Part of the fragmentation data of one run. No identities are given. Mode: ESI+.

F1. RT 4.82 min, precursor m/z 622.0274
239.8243; 15.4
288.8539; 13.1
360.8096; 19.9
385.4555; 15.8
423.0216; 14.3
428.0284; 21.1
456.0041; 19.5
505.9139; 13.3
540.0031; 16.1
622.0341; 100.0

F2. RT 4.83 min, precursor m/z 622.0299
290.9211; 10.8
312.8011; 11.4
374.0306; 10.9
436.8370; 12.0
477.9748; 12.2
485.9339; 11.1
491.2409; 10.8
505.9503; 11.3
539.9993; 15.7
622.0309; 100.0

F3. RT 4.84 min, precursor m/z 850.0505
290.7969; 15.3
313.0737; 9.6
458.3169; 10.4
538.9749; 9.4
568.8192; 9.4
575.5239; 18.4
636.5731; 10.2
793.0006; 11.6
807.9993; 100.0
809.0052; 45.8

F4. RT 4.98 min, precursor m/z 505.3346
321.9641; 15.9
330.9937; 18.0
335.7802; 17.2
347.9219; 17.6
350.7740; 15.1
386.2863; 15.7
450.9854; 22.7
454.9396; 14.6
463.0013; 14.4
505.3349; 100.0

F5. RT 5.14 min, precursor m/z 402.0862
268.0965; 27.6
280.0642; 22.7
316.0861; 9.8
328.0837; 15.1
334.0917; 13.4
346.0949; 14.2
384.0758; 100.0
385.0784; 39.0
386.0811; 9.9
402.0840; 87.4

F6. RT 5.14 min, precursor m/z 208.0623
184.1128; 100.0
184.1437; 55.7
191.9399; 39.2
198.0509; 53.3

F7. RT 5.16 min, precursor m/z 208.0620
168.0876; 63.5
184.1107; 100.0
185.1161; 67.3

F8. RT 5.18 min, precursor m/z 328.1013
212.1125; 3.4
268.0966; 94.0
269.1011; 15.1
286.1059; 14.1
287.1089; 4.0
319.0960; 81.5
319.2024; 3.5
320.0986; 5.2
321.0976; 3.4
328.1003; 100.0

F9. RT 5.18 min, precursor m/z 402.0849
268.0984; 24.4
276.0917; 17.1
298.0753; 16.1
310.0810; 17.3
328.0845; 27.3
329.1026; 21.8
346.0964; 34.7
384.0714; 75.9
385.0798; 27.0
402.0857; 100.0

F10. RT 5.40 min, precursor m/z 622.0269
365.9384; 8.4
393.9684; 12.3
434.8500; 11.6
467.1025; 9.4
476.0020; 9.2
495.8653; 9.0
540.0094; 29.7
542.0414; 8.6
607.7200; 8.5
622.0250; 100.0

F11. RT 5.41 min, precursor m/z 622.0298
240.9415; 10.6
240.9783; 11.2
321.8965; 14.2
378.8569; 9.5
434.8343; 11.4
524.8811; 9.6
536.9977; 14.3
540.0037; 42.1
606.8016; 11.7
622.0318; 100.0

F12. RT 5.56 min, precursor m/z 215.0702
182.0911; 8.2
184.1137; 78.6
185.1131; 11.0
190.0514; 9.9
195.0588; 9.5
196.1195; 8.5
200.1065; 6.6
212.1079; 100.0
213.1096; 6.0

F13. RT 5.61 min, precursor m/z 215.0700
183.1039; 5.3
184.1113; 100.0
185.1187; 7.4
186.1192; 4.7
196.1117; 6.8
212.1062; 59.3
213.1077; 5.2

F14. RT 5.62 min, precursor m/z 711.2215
336.1216; 8.2
337.1231; 3.6
370.0645; 2.2
388.0734; 4.8
398.0903; 73.3
399.0952; 13.4
416.0998; 100.0
417.1063; 21.4
418.1038; 6.0

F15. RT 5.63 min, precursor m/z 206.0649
184.1110; 100.0
185.1119; 38.7
203.5626; 64.7

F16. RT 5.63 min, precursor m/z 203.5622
168.0838; 26.7
181.0436; 18.7
184.1135; 100.0
195.7957; 22.3

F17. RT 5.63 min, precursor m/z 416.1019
268.0946; 15.4
298.0741; 32.8
316.0826; 30.7
334.0977; 34.8
346.0954; 26.7
370.0574; 28.7
388.0713; 14.6
398.0891; 80.4
399.0883; 16.1
416.1005; 100.0

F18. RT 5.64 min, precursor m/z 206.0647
165.0445; 73.3
185.1167; 83.3
203.0300; 100.0

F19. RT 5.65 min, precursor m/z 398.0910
268.0952; 45.4
269.0991; 41.2
294.0997; 27.7
298.0729; 74.0
316.0835; 71.6
334.0918; 100.0
336.1169; 76.1
360.0737; 30.9
388.0678; 34.0
398.0898; 30.4

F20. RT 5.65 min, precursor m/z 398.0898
258.0788; 31.3
268.0939; 36.3
276.0927; 54.3
286.1057; 42.9
298.0753; 46.0
316.0865; 47.6
334.0960; 100.0
336.1190; 78.5
370.0612; 29.4
398.0883; 39.1

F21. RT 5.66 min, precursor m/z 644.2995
184.1121; 6.3
268.0963; 100.0
269.1013; 24.1
286.1092; 16.1
287.1129; 7.8
314.1339; 16.2
315.1407; 4.5
333.1138; 13.1
336.1194; 32.7
342.1097; 10.1

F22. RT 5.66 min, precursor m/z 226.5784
172.1110; 23.0
184.1142; 83.0
196.0781; 33.2
204.0645; 89.4
212.1070; 100.0
212.9886; 43.0

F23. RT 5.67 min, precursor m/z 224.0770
193.0474; 65.6
210.0575; 51.6
212.1019; 100.0

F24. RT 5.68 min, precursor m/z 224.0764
168.0829; 20.6
184.1123; 100.0
190.0480; 44.5
191.0706; 34.0
212.1079; 86.6
213.1090; 18.5
222.1394; 32.3

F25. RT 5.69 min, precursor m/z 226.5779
184.1112; 100.0
196.1086; 23.8
202.9783; 41.6
212.1045; 94.4
213.1102; 76.2

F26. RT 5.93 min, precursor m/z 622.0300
250.9800; 15.5
267.9342; 10.1
308.7602; 10.2
337.0054; 10.3
424.9820; 11.1
458.7298; 9.7
502.9145; 10.1
527.0262; 12.7
540.0007; 13.1
622.0334; 100.0

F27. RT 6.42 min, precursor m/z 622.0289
273.9059; 16.1
405.0330; 9.5
436.1027; 15.4
440.9993; 12.3
458.8623; 12.9
478.8588; 12.4
485.1574; 13.5
540.0161; 31.7
547.1124; 13.2
622.0234; 100.0

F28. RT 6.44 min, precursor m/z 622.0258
286.0122; 15.1
344.9183; 11.8
385.8520; 10.9
445.9458; 19.6
470.9384; 12.4
486.0959; 10.9
504.8943; 10.7
543.0331; 10.7
550.9570; 16.6
622.0272; 100.0

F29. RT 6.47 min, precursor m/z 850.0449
225.0830; 18.6
314.1472; 26.3
336.1115; 20.2
353.9100; 16.4
543.2354; 15.6
593.2849; 19.8
629.8611; 17.0
700.7507; 22.9
735.8922; 20.0
807.9974; 100.0

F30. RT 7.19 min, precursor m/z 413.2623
210.0010; 9.6
250.9345; 10.6
257.0669; 11.0
264.0605; 10.3
306.7636; 11.1
314.2815; 32.6
320.0751; 9.7
357.1557; 10.9
379.3285; 11.7
413.2655; 100.0

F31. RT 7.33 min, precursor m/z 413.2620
249.9119; 13.3
252.9292; 5.2
309.9846; 15.3
337.1892; 11.7
369.3188; 8.5
372.1926; 13.1
413.2673; 100.0

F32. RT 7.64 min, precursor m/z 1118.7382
260.8179; 11.5
300.1475; 12.9
395.8693; 11.1
551.4943; 20.6
599.1528; 11.1
696.6483; 100.0
697.6528; 67.9
698.6481; 25.1
716.4530; 11.3
891.7896; 12.0

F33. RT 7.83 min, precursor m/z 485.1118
225.0426; 50.1
226.1783; 15.6
227.0381; 29.9
247.0006; 17.0
300.0671; 20.6
301.0660; 34.6
336.0249; 11.5
357.0723; 14.3
403.2400; 15.1
485.1149; 100.0

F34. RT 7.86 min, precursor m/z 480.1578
223.0617; 54.5
225.0434; 53.4
226.0424; 42.2
227.0250; 19.4
281.0586; 29.2
282.0511; 18.4
285.0043; 21.2
299.0587; 100.0
300.0646; 56.3
301.0585; 32.8

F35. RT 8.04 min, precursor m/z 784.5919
184.0749; 100.0
253.2473; 13.1
361.2328; 10.7
413.2140; 14.6
422.9552; 11.3
451.3583; 10.8
471.1905; 12.0
554.0016; 10.7
599.4974; 23.1
768.2344; 10.5

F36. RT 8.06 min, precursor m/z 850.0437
185.0768; 17.8
193.1199; 16.2
292.8843; 15.1
478.2722; 19.1
525.2671; 13.9
577.5240; 15.6
589.5262; 17.2
791.4583; 17.2
808.0022; 100.0
808.9981; 39.2

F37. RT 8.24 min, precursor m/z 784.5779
184.0722; 100.0
256.8234; 12.3
278.8088; 13.3
315.1886; 13.6
328.2030; 17.6
367.2818; 11.5
402.8437; 11.5
555.8287; 11.8
573.0305; 11.7
598.3945; 12.0

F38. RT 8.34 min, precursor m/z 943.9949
451.2770; 18.7
457.1567; 13.8
546.6209; 14.8
552.6096; 16.1
612.2900; 13.8
649.6087; 16.7
682.6349; 100.0
721.3107; 16.3
733.3974; 16.5
912.5018; 14.4

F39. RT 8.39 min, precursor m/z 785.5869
175.1737; 14.0
184.0730; 100.0
219.0526; 14.2
417.1259; 12.2
577.5255; 16.6
580.5392; 13.9
603.5358; 25.0
638.4581; 13.4
717.4343; 12.3
782.1870; 12.8

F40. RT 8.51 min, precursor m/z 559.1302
225.0435; 29.5
267.0006; 18.0
269.9890; 17.2
280.9600; 19.1
287.0108; 16.4
290.0047; 19.3
303.0544; 16.2
304.0172; 18.5
453.3267; 15.9
559.1291; 100.0

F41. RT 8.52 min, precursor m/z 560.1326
207.0349; 22.2
227.0464; 19.6
230.0001; 20.4
249.1008; 25.5
271.9862; 19.8
281.0476; 21.1
301.0643; 32.0
356.0660; 20.9
360.0760; 27.3
560.1343; 100.0

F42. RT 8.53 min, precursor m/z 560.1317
217.0842; 38.3
283.0413; 34.7
286.0137; 48.8
294.9700; 40.7
301.0572; 36.7
331.2113; 37.1
359.0630; 44.7
437.1489; 33.5
441.2268; 31.5
560.1306; 100.0

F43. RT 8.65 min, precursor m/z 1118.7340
197.1305; 9.0
226.1941; 10.7
266.2499; 11.3
652.8227; 11.6
660.6176; 9.7
678.6268; 11.5
696.6500; 100.0
697.6539; 55.3
698.6559; 13.1
822.5760; 9.1

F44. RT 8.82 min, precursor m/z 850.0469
294.2028; 18.2
331.7016; 19.9
433.1975; 16.6
577.5174; 27.9
578.5093; 17.2
734.6597; 17.2
788.5195; 23.5
789.5098; 21.6
807.9965; 100.0
828.1151; 23.3

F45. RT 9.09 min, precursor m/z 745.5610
237.1112; 11.7
257.2411; 15.0
261.2198; 13.8
306.2779; 12.7
551.5169; 13.0
573.0583; 13.7
603.5363; 100.0
604.5346; 58.3
605.5330; 12.4
742.6356; 11.6

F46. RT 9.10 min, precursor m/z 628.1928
223.0620; 32.2
225.0431; 25.9
266.9971; 14.0
281.0496; 14.4
285.0102; 57.1
299.0604; 39.7
355.0707; 100.0
356.0714; 31.1
357.0651; 19.8
359.0316; 39.5

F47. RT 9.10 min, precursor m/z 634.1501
181.8656; 9.8
209.0322; 10.3
223.0594; 12.4
287.0071; 16.6
299.0761; 9.9
357.0679; 13.5
358.0683; 21.2
359.0356; 9.8
359.0672; 12.4
634.1516; 100.0

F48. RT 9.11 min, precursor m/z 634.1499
203.1243; 13.4
225.0590; 11.5
269.0057; 13.9
287.0040; 18.0
301.0627; 18.5
356.0733; 24.3
357.0705; 49.6
358.0716; 14.6
360.0316; 17.6
634.1493; 100.0

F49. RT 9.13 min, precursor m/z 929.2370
225.0400; 18.9
301.0567; 20.8
355.0681; 100.0
356.0690; 38.4
357.0708; 32.8
359.0260; 24.0
361.0299; 18.0
418.0369; 20.1
430.0870; 19.7
445.1168; 21.0

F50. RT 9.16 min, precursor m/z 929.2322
299.0565; 27.0
300.0630; 33.6
355.0746; 44.2
356.0735; 60.0
357.0664; 52.3
359.0320; 48.1
371.0978; 36.0
429.0940; 28.5
430.0891; 37.5
929.2282; 100.0

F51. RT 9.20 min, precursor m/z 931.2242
286.0097; 13.7
355.0712; 35.4
356.0723; 14.9
357.0618; 21.5
358.0725; 25.4
361.0259; 14.7
374.0879; 13.8
601.5178; 27.3
929.2291; 100.0
931.2180; 94.3

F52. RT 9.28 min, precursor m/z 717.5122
277.2180; 17.6
410.3822; 15.6
556.5380; 17.3
573.4885; 15.3
575.5001; 100.0
576.5035; 72.9
576.5606; 22.6
577.3090; 17.5
577.5444; 18.7
603.5308; 17.8

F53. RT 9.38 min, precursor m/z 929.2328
299.0597; 37.6
341.0139; 35.0
355.0748; 100.0
357.0663; 45.7
360.0385; 39.1
373.0974; 33.5
430.0911; 31.8
432.0875; 38.8
924.7720; 33.1
925.7896; 31.4

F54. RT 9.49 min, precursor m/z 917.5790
551.2639; 100.0
552.2673; 67.4
553.2720; 12.6
601.5217; 16.7
603.5351; 36.4
617.5206; 13.0
618.5205; 16.7
639.2843; 53.3
640.2792; 39.6
917.5790; 50.3

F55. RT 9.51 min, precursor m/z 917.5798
551.2663; 100.0
552.2670; 49.8
553.2735; 17.8
603.5270; 28.7
617.5242; 13.5
638.2790; 18.2
639.2800; 87.4
640.2812; 41.5
830.5643; 16.4
917.5791; 58.0

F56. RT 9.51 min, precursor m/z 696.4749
204.1156; 26.7
417.2525; 29.3
498.9583; 33.4
523.4377; 24.6
565.5567; 28.4
576.5298; 27.3
577.5227; 27.0
597.4822; 100.0
644.0861; 26.4
694.6761; 24.9

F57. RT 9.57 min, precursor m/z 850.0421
297.0828; 24.5
355.0703; 95.7
357.0633; 35.1
360.0239; 24.3
371.1031; 100.0
429.0915; 50.6
551.4885; 22.4
577.5177; 71.8
807.9958; 57.6
809.0067; 24.7

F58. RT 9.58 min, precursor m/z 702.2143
223.0634; 30.3
281.0514; 16.0
285.0117; 26.1
299.0632; 37.8
300.0589; 16.2
355.0698; 100.0
356.0689; 33.2
359.0273; 64.9
360.0318; 16.1
429.0847; 19.2

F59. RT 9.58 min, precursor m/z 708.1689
286.0108; 14.5
289.0083; 9.6
299.0609; 9.9
356.0668; 13.6
357.0690; 39.4
358.0706; 20.6
359.0310; 8.7
361.0213; 9.4
361.0428; 10.5
708.1763; 100.0

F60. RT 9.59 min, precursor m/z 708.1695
224.0624; 10.9
285.0073; 10.1
355.0702; 10.2
356.0777; 10.6
357.0719; 20.5
358.0704; 14.3
359.0307; 11.6
360.0309; 13.4
361.0245; 12.1
708.1683; 100.0

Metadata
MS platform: maXis
This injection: run type: standard; method: C18 reversed phase, ESI, maXis Q-TOF
Data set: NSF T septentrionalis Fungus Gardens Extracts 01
